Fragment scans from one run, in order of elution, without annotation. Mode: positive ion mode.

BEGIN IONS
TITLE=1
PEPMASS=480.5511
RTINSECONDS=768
480.550 100
478.419 9
425.216 8
478.078 8
189.160 8
477.326 8
270.341 7
441.284 7
436.364 7
163.106 6
441.405 6
301.207 6
460.412 6
257.299 5
442.141 5
185.079 4
451.357 4
END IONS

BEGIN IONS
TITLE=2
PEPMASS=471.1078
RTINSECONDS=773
471.106 100
172.115 42
116.053 21
469.454 18
184.890 16
459.875 15
270.974 14
337.278 13
90.974 13
355.155 12
432.304 12
200.952 12
378.216 12
250.062 11
403.192 11
167.067 11
469.297 11
330.923 11
336.932 11
365.384 10
173.109 10
468.428 10
END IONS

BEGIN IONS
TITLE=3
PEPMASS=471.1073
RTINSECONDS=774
471.105 100
172.114 41
200.952 15
116.051 13
289.047 9
469.379 9
192.037 8
149.064 8
173.118 7
296.902 7
118.047 7
265.959 7
128.147 7
150.133 7
151.147 7
435.247 7
468.454 7
336.927 7
428.411 6
147.112 6
385.254 6
288.036 6
END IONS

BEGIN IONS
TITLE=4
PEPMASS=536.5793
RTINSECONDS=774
536.574 100
534.499 19
340.355 7
343.210 7
477.335 7
534.401 7
402.250 7
256.262 7
517.256 7
513.362 7
493.368 6
534.369 6
325.267 6
264.271 6
284.301 6
518.347 6
121.098 6
498.238 6
468.984 6
285.287 5
494.345 5
520.534 5
END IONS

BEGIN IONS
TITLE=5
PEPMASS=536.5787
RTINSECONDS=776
536.576 100
284.294 19
285.300 14
534.502 12
495.363 10
168.072 10
498.416 9
336.927 9
452.495 8
163.150 8
286.296 8
533.366 8
285.347 8
200.958 8
121.102 8
497.376 8
513.370 7
223.143 7
381.334 7
302.317 7
369.898 7
499.385 7
END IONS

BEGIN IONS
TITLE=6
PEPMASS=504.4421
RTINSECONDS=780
504.441 100
463.391 18
502.453 14
217.123 13
501.364 13
304.258 12
394.338 12
184.886 12
226.207 11
269.276 10
278.145 10
234.886 10
447.358 10
461.391 10
501.514 10
473.300 10
501.424 9
282.279 9
462.376 9
461.331 8
465.363 8
216.924 8
END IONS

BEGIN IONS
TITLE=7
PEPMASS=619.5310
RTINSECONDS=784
619.523 100
540.008 52
475.992 24
477.989 23
393.969 20
415.972 20
616.580 16
617.503 16
331.955 14
558.021 14
311.942 14
323.254 14
290.925 13
455.990 13
267.944 12
353.958 11
616.468 10
476.998 9
264.271 9
458.987 8
269.942 8
413.976 7
END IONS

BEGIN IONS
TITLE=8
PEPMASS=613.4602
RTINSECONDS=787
613.452 100
611.441 40
284.263 33
255.230 27
135.001 23
611.295 21
610.311 19
611.519 17
183.170 16
189.125 16
494.558 14
200.945 13
226.959 13
311.330 13
388.848 13
172.117 13
183.084 13
611.643 12
611.939 12
184.063 12
571.505 12
311.286 12
END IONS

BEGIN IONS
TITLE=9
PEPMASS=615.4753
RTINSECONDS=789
613.456 100
323.258 44
612.543 26
150.126 23
321.241 19
558.186 16
612.712 16
329.213 16
612.456 15
107.962 14
347.215 14
612.419 14
189.139 14
283.256 14
458.851 14
206.006 13
575.531 13
298.083 12
135.002 12
550.788 12
612.276 12
332.195 12
END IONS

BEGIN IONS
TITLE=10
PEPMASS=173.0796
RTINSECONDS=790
173.079 100
171.110 11
135.101 11
160.098 10
134.098 9
156.085 7
158.098 5
159.100 4
END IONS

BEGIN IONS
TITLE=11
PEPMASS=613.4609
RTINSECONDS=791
613.458 100
611.440 63
150.128 31
611.296 30
611.529 20
116.051 14
135.000 13
610.529 12
355.177 9
283.263 9
196.079 9
175.147 9
191.998 8
215.107 8
203.184 8
343.052 8
610.831 8
611.599 8
610.659 8
208.073 8
343.225 8
164.144 7
END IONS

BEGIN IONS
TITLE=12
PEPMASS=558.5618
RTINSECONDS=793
558.556 100
521.379 22
517.461 21
556.580 21
200.951 21
390.198 20
556.470 19
172.103 18
518.454 16
392.389 16
158.968 16
391.222 16
386.274 16
222.131 15
555.447 15
218.922 14
252.874 14
362.931 14
519.331 14
287.166 13
362.199 13
226.954 13
END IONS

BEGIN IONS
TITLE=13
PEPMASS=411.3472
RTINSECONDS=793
411.343 100
256.218 15
119.094 13
277.906 13
269.115 12
331.333 12
167.992 11
329.762 11
237.013 10
218.930 10
219.210 10
365.278 10
135.006 10
189.160 9
229.195 9
257.229 9
184.074 9
245.199 8
395.311 8
158.965 8
326.097 8
329.235 7
END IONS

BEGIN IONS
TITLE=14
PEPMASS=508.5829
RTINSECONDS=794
508.581 100
506.478 18
506.402 12
471.370 9
505.404 8
147.120 8
216.915 7
270.979 7
399.875 7
505.546 7
419.254 7
150.123 6
158.967 6
392.889 6
135.009 6
397.344 6
466.407 6
153.064 6
393.339 6
463.398 6
255.282 6
282.323 6
END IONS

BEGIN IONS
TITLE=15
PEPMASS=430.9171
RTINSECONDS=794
226.952 100
158.963 28
252.868 12
393.315 12
428.234 11
185.050 10
318.874 10
428.390 10
184.885 9
294.937 9
184.206 8
365.099 8
429.231 8
214.935 8
345.907 8
429.299 8
362.920 8
414.342 7
428.327 7
429.268 7
294.975 6
135.002 6
END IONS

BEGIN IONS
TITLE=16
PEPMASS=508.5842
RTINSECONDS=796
508.582 100
466.376 22
506.461 21
469.348 20
471.237 13
505.439 11
484.169 11
465.373 11
256.259 10
256.311 10
506.580 10
471.008 10
506.388 10
461.391 9
281.247 9
469.209 9
111.116 9
169.995 8
505.392 8
436.394 8
464.427 8
492.518 8
END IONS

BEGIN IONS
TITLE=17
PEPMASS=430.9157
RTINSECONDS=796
226.951 100
158.967 33
227.959 27
408.268 19
181.001 19
393.289 17
429.305 15
219.093 15
365.137 14
159.018 14
135.002 14
229.986 13
184.068 12
170.990 12
225.024 11
234.227 11
182.960 10
428.300 10
362.916 10
428.226 10
244.218 8
411.285 7
END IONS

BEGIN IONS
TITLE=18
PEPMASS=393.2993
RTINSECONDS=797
393.299 100
149.025 19
281.166 11
184.071 10
226.952 9
287.075 8
302.934 8
169.984 7
168.039 7
167.995 7
327.227 7
130.988 7
266.283 6
389.763 6
325.225 6
187.086 5
197.976 5
312.007 5
217.112 5
278.182 5
179.046 4
391.198 4
END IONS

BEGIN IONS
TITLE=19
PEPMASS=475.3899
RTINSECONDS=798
475.391 100
473.373 19
473.102 13
270.974 13
135.008 12
128.147 10
473.424 10
435.360 9
433.004 9
365.099 9
472.369 9
311.308 8
200.953 8
413.265 8
268.030 8
158.957 7
464.874 7
149.057 7
271.980 7
172.112 7
473.491 7
342.209 7
END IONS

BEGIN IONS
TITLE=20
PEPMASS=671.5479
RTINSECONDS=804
671.545 100
150.129 36
226.954 27
668.630 22
151.128 21
628.455 17
629.473 15
669.465 14
669.745 14
136.114 14
669.415 13
170.093 13
614.634 12
135.103 12
148.109 12
158.965 12
284.920 12
625.510 11
631.465 11
241.158 11
299.149 11
469.852 11
END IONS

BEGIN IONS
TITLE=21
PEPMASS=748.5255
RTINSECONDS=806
748.520 100
184.074 55
226.948 28
746.591 24
474.937 21
167.980 21
173.080 19
119.085 19
150.126 18
151.152 18
685.432 16
746.224 15
200.962 15
216.080 15
217.093 15
271.990 15
200.943 14
447.893 14
571.402 13
715.500 13
430.985 13
514.887 13
END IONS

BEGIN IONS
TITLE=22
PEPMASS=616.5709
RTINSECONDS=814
616.571 100
614.563 71
614.467 57
150.126 45
613.531 32
613.459 30
151.132 27
554.513 21
596.438 19
571.481 18
133.101 17
253.153 17
363.174 16
136.112 16
135.099 15
577.515 15
189.141 15
347.230 14
410.849 14
238.053 14
414.257 14
185.890 13
END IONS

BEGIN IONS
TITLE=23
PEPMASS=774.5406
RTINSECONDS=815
774.534 100
150.129 43
772.620 24
313.207 20
226.949 20
185.985 19
735.614 19
168.995 18
772.538 18
449.234 16
770.501 15
667.544 15
124.937 15
172.111 14
283.260 14
158.967 13
163.013 13
184.077 13
109.099 13
756.558 13
339.182 12
561.499 12
END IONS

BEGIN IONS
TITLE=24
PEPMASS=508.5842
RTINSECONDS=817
508.579 100
506.571 10
441.291 9
506.368 9
256.297 8
505.390 7
505.453 7
505.525 7
481.256 7
171.063 6
212.239 6
270.315 6
270.980 6
506.467 6
187.143 6
464.417 6
257.261 6
280.197 6
386.974 6
506.601 6
226.947 5
158.962 5
END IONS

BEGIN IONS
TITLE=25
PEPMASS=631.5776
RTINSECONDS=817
150.127 100
631.573 70
629.453 36
561.506 30
560.500 29
430.906 21
329.243 17
628.575 16
342.207 16
158.962 15
226.949 15
562.502 14
611.449 13
362.928 13
344.195 12
629.569 11
346.251 11
325.174 11
588.449 10
615.474 10
172.119 10
587.489 10
END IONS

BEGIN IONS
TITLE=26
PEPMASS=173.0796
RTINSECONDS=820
173.078 100
146.083 12
159.111 11
145.077 10
134.097 10
171.063 9
158.093 8
171.097 8
155.062 5
END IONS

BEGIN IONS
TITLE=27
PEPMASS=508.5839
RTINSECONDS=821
508.580 100
505.440 23
270.313 9
505.410 9
465.417 9
505.505 9
506.470 7
143.092 7
442.298 6
463.387 6
504.530 6
506.367 6
184.890 6
176.134 6
254.275 6
137.009 5
316.306 5
441.301 5
282.209 5
285.937 5
470.205 5
506.651 5
END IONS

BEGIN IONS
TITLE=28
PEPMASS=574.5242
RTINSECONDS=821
574.519 100
150.128 63
572.515 45
151.130 40
572.441 31
136.110 24
200.952 21
531.455 17
150.150 16
527.453 16
131.090 15
272.078 14
226.956 14
336.927 14
531.304 14
548.450 14
445.336 14
571.496 14
177.160 13
296.294 13
318.004 13
405.345 13
END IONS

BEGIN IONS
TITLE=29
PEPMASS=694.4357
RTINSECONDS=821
424.140 100
694.430 92
150.127 48
425.143 47
692.455 26
426.136 21
312.295 20
311.293 17
366.107 15
540.898 13
691.630 13
396.145 13
691.499 12
121.087 12
100.120 12
690.631 11
200.947 10
631.494 10
134.999 10
135.101 10
465.512 10
550.482 10
END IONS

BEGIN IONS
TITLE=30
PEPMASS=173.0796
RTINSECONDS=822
173.078 100
158.095 17
160.096 10
135.102 9
145.080 9
170.992 8
134.094 7
159.090 7
144.075 6
132.060 4
END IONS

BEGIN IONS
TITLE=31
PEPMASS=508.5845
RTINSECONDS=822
508.579 100
506.389 11
270.313 9
506.457 7
463.385 7
465.415 7
466.501 7
257.308 6
460.421 6
464.357 6
204.076 6
478.531 5
461.404 5
375.944 5
119.057 5
150.131 5
172.111 5
308.323 5
464.406 5
441.284 5
465.371 5
242.281 5
END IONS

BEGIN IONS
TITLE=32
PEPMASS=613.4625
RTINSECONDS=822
150.127 100
613.460 96
611.441 96
136.113 35
151.131 28
571.470 28
611.503 28
610.525 27
610.599 24
167.997 22
611.622 21
597.448 19
226.956 19
355.215 19
474.928 18
295.258 18
169.987 17
572.493 17
327.205 17
447.362 16
548.367 16
611.355 16
END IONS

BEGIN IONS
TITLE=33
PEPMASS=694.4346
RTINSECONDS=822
424.139 100
694.431 62
425.145 32
150.126 30
129.987 15
311.290 15
692.462 13
136.113 13
426.138 12
158.964 12
427.143 10
312.291 9
692.596 9
424.023 8
459.896 8
175.084 7
466.239 7
434.367 7
499.661 7
167.979 7
284.259 7
335.282 7
END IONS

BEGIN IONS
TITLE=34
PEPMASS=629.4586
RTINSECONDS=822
150.128 100
629.454 75
560.503 37
627.445 36
626.566 36
151.133 33
359.217 28
627.563 27
136.111 22
626.413 21
172.112 19
541.396 18
289.179 16
561.507 16
583.460 16
295.272 15
627.394 15
563.449 14
587.426 14
120.962 14
492.533 14
253.213 14
END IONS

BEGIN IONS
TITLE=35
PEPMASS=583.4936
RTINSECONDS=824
583.488 100
580.575 23
282.282 17
581.402 14
539.534 12
541.440 12
543.467 11
172.116 11
296.306 10
505.331 9
194.205 9
151.132 9
538.519 9
445.033 9
255.238 8
123.121 8
244.990 8
545.509 8
294.937 8
579.312 8
581.585 8
250.948 8
END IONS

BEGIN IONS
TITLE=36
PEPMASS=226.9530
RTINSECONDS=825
211.112 100
153.049 99
161.970 81
167.139 77
128.145 75
101.946 73
94.050 70
140.993 70
225.221 68
163.969 66
157.078 64
210.122 64
208.162 55
169.077 53
225.140 49
199.120 48
143.955 47
184.203 32
217.904 32
END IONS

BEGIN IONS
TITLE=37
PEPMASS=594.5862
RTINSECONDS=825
310.310 100
594.595 59
592.577 54
328.317 34
311.304 16
553.441 15
150.128 13
591.497 11
312.323 11
591.455 11
400.396 10
549.541 10
554.404 10
173.081 9
591.539 9
126.100 8
547.475 8
592.478 8
558.470 8
129.989 8
189.127 8
309.298 8
END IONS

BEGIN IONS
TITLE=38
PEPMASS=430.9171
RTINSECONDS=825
226.951 100
90.991 14
92.981 12
263.171 11
124.088 11
383.334 10
428.340 10
321.160 9
413.277 9
429.250 9
429.286 9
429.342 9
158.962 8
150.133 8
318.856 8
413.325 7
311.286 7
244.128 6
428.386 5
END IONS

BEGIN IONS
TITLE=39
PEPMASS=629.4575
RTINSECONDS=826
150.127 100
560.500 63
629.454 55
626.564 30
172.113 28
359.214 24
627.439 23
561.501 21
135.102 19
343.220 18
164.145 16
421.911 14
324.198 14
612.466 14
586.507 13
626.453 13
627.563 13
342.207 12
151.130 12
232.907 12
589.429 11
340.200 11
END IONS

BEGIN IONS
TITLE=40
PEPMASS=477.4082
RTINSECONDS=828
199.177 100
256.261 72
475.392 61
135.001 37
475.325 33
274.872 26
150.123 24
310.300 23
147.115 23
143.121 22
102.089 21
226.947 20
413.184 19
123.117 19
228.214 19
390.262 19
409.152 19
311.293 18
270.980 17
447.366 17
434.189 17
474.391 17
END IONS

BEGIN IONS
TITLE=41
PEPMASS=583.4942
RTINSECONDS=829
583.490 100
581.437 8
150.124 7
580.577 7
580.481 7
581.583 6
543.423 4
135.002 4
386.090 4
543.307 3
536.492 3
581.475 3
565.546 3
172.118 3
334.166 3
284.292 3
382.862 3
557.985 3
159.985 3
514.886 3
272.971 3
472.745 3
END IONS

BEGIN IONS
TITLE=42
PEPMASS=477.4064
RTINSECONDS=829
477.402 100
475.395 51
256.262 38
475.324 26
228.231 18
199.179 17
135.004 17
474.408 17
270.977 16
203.071 13
243.954 12
435.353 11
438.233 11
143.118 10
378.951 10
200.202 10
157.101 10
342.900 10
226.959 10
163.147 9
362.142 9
436.385 9
END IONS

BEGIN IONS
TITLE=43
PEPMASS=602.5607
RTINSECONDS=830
150.127 100
600.550 73
602.564 52
535.432 46
600.486 43
599.484 42
561.414 25
536.434 24
151.132 22
172.113 21
200.953 20
563.427 19
598.416 16
534.271 15
135.011 15
564.259 15
573.449 15
396.902 14
542.486 14
556.453 14
600.982 14
183.060 14
END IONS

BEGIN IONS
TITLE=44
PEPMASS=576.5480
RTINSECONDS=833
574.534 100
576.552 88
150.126 83
573.513 36
574.399 34
537.400 29
573.414 26
153.167 25
573.459 25
139.062 22
152.135 22
225.095 20
176.110 19
137.121 19
538.408 19
293.203 19
525.340 19
489.394 18
505.448 18
208.136 18
319.081 18
534.329 18
END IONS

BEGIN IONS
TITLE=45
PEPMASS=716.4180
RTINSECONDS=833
716.414 100
150.129 63
151.132 21
657.560 17
713.352 17
713.772 15
714.471 14
655.602 14
173.123 13
111.089 13
675.393 13
649.577 12
172.119 12
217.113 12
122.095 12
645.541 11
675.579 11
164.140 11
410.374 11
345.105 11
538.509 11
194.009 10
END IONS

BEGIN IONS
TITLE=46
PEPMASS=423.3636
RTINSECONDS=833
423.362 100
405.357 34
421.228 20
241.196 19
251.197 19
226.953 18
309.265 18
240.177 17
253.196 17
407.363 16
367.316 15
335.264 15
217.925 14
363.307 14
194.006 14
200.961 13
295.238 13
200.234 13
256.263 12
161.138 12
248.206 12
189.166 12
END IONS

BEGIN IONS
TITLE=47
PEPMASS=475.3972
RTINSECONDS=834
310.310 100
475.397 25
270.975 24
473.387 24
311.312 13
226.952 12
435.365 11
473.112 11
135.001 10
292.203 8
472.363 8
199.185 8
167.995 8
129.987 7
404.993 7
339.204 7
428.391 7
336.139 7
336.928 7
451.308 7
137.133 7
174.106 7
END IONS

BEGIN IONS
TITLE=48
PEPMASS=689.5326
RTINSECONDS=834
150.126 100
689.536 44
619.529 39
135.106 32
424.140 32
686.538 32
687.546 30
620.535 29
687.457 26
420.890 25
136.113 24
164.151 20
686.468 19
685.532 19
687.110 18
687.604 18
687.657 18
261.177 18
672.489 18
152.137 16
226.013 16
384.169 16
END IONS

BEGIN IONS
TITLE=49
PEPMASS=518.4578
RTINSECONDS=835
518.457 100
516.442 36
270.315 30
478.257 21
168.995 20
479.355 20
149.140 20
328.210 20
226.950 19
479.383 19
516.863 19
324.274 18
475.402 18
449.360 18
474.470 17
515.373 17
348.318 17
498.403 17
504.457 17
244.969 16
516.341 16
216.926 16
END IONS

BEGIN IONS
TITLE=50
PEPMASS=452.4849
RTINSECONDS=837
452.480 100
228.227 23
256.262 21
450.309 14
257.283 12
229.236 12
138.141 11
190.911 11
268.293 10
410.437 10
315.014 9
379.331 9
410.982 9
228.253 9
440.172 9
450.409 8
449.292 8
284.292 8
359.138 8
247.016 8
150.121 8
257.254 7
END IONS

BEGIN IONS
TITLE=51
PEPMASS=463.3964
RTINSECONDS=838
461.387 100
226.953 35
460.380 32
461.312 30
242.282 28
200.955 28
121.102 26
270.975 24
387.213 24
167.992 24
248.124 23
191.927 22
135.004 22
119.960 21
395.279 21
156.984 21
241.180 21
426.329 20
173.078 19
136.005 19
204.167 19
437.379 18
END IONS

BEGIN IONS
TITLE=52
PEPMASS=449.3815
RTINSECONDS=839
449.380 100
256.262 38
251.007 30
447.389 28
176.065 25
200.197 25
107.966 25
447.361 24
228.234 23
306.138 23
243.939 23
355.365 23
339.188 22
298.303 22
315.001 22
158.965 22
385.172 22
389.150 22
312.868 21
230.934 21
135.003 20
381.303 20
END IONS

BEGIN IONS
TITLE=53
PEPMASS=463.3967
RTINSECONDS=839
463.393 100
461.381 88
461.292 48
226.952 35
267.118 35
271.320 27
435.147 22
326.873 20
167.989 19
242.284 19
378.212 19
461.334 19
135.001 19
460.397 18
394.215 17
351.123 16
270.973 16
346.262 16
255.180 15
278.766 15
292.999 14
270.315 14
END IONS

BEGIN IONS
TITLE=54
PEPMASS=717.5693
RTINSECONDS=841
150.127 100
717.559 48
151.133 28
136.112 9
597.535 9
575.510 9
715.525 9
638.390 9
647.542 9
649.550 7
521.256 7
657.552 7
190.125 6
713.559 6
325.142 6
184.071 6
459.329 6
629.500 6
713.692 6
123.090 6
167.981 6
168.033 6
END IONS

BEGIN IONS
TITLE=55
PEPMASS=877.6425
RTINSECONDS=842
877.638 100
213.942 15
874.690 15
150.126 14
679.531 12
217.107 12
216.921 11
857.063 11
873.774 11
265.958 11
311.929 11
314.314 11
427.172 11
218.110 11
218.925 11
731.517 10
283.274 10
483.214 10
529.481 10
726.874 10
751.530 10
519.055 10
END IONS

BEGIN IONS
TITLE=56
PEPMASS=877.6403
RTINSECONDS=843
877.633 100
151.127 24
226.955 24
150.127 23
217.106 19
589.538 19
875.662 19
218.923 17
398.300 17
827.509 16
324.109 15
229.198 15
355.782 15
173.120 14
135.009 14
431.291 13
197.072 13
845.068 12
351.116 12
874.784 12
135.108 12
687.528 11
END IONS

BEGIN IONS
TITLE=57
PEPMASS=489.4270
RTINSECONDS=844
489.424 100
487.387 47
167.992 22
264.182 19
486.391 18
430.419 18
218.917 16
352.905 16
487.505 16
486.406 15
311.929 15
168.992 15
452.250 14
209.030 13
447.355 13
270.971 13
486.589 13
459.354 11
200.950 11
242.284 11
158.967 11
303.204 11
END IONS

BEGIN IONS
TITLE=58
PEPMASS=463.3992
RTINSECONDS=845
242.282 100
463.406 97
461.388 55
226.948 51
169.994 48
460.397 46
270.976 41
214.250 40
393.216 39
436.398 38
461.259 37
219.210 36
217.199 35
236.061 35
362.279 34
134.999 33
441.723 32
193.004 31
327.007 30
279.192 29
167.997 29
417.304 29
END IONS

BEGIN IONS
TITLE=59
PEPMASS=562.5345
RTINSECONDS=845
310.310 100
282.279 73
562.530 47
560.516 41
300.289 33
328.321 30
559.503 16
283.260 15
311.293 12
560.422 12
560.379 10
158.965 8
267.271 8
299.297 7
284.279 7
150.123 7
328.051 7
310.248 7
523.362 7
277.190 7
135.006 7
177.049 7
END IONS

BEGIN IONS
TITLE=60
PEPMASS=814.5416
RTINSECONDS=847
150.127 100
814.530 61
184.066 35
811.609 21
811.567 21
270.984 21
121.100 17
810.584 16
309.138 15
678.910 15
217.104 15
172.118 15
784.872 15
156.140 14
406.343 14
751.546 14
474.942 14
134.101 14
387.284 14
812.559 13
454.199 13
645.535 13
END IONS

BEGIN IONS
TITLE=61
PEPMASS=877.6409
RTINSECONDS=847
877.635 100
150.126 28
226.945 19
151.132 19
875.543 17
173.075 15
135.008 14
535.920 13
283.260 13
514.873 12
873.536 12
216.933 12
724.793 12
404.820 11
340.164 11
605.541 11
187.993 11
260.080 11
341.208 11
815.638 11
242.873 10
284.894 10
END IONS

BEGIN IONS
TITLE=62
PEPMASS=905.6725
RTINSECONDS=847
905.667 100
226.947 16
588.528 16
172.113 13
305.231 12
705.437 12
669.457 11
634.855 11
702.853 11
267.997 10
459.905 10
217.118 10
105.066 10
362.926 10
173.078 10
734.529 9
216.139 9
150.126 9
360.085 9
243.933 9
319.219 9
373.167 8
END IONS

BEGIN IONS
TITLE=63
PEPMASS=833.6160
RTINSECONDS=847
833.604 100
172.113 80
794.461 59
795.465 36
116.053 32
471.103 30
796.460 24
150.126 18
831.640 15
226.950 14
479.333 13
473.096 12
358.307 12
792.546 11
333.222 11
467.258 10
173.078 10
474.118 10
267.115 10
588.512 10
310.041 9
377.098 9
END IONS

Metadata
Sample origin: Veillonella sp. 6127
Mass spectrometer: maXis
Preparation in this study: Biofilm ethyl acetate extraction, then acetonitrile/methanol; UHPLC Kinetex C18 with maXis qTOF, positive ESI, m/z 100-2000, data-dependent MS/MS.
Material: biofilm extract
Dataset: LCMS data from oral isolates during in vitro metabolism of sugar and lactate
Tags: oral bacteria
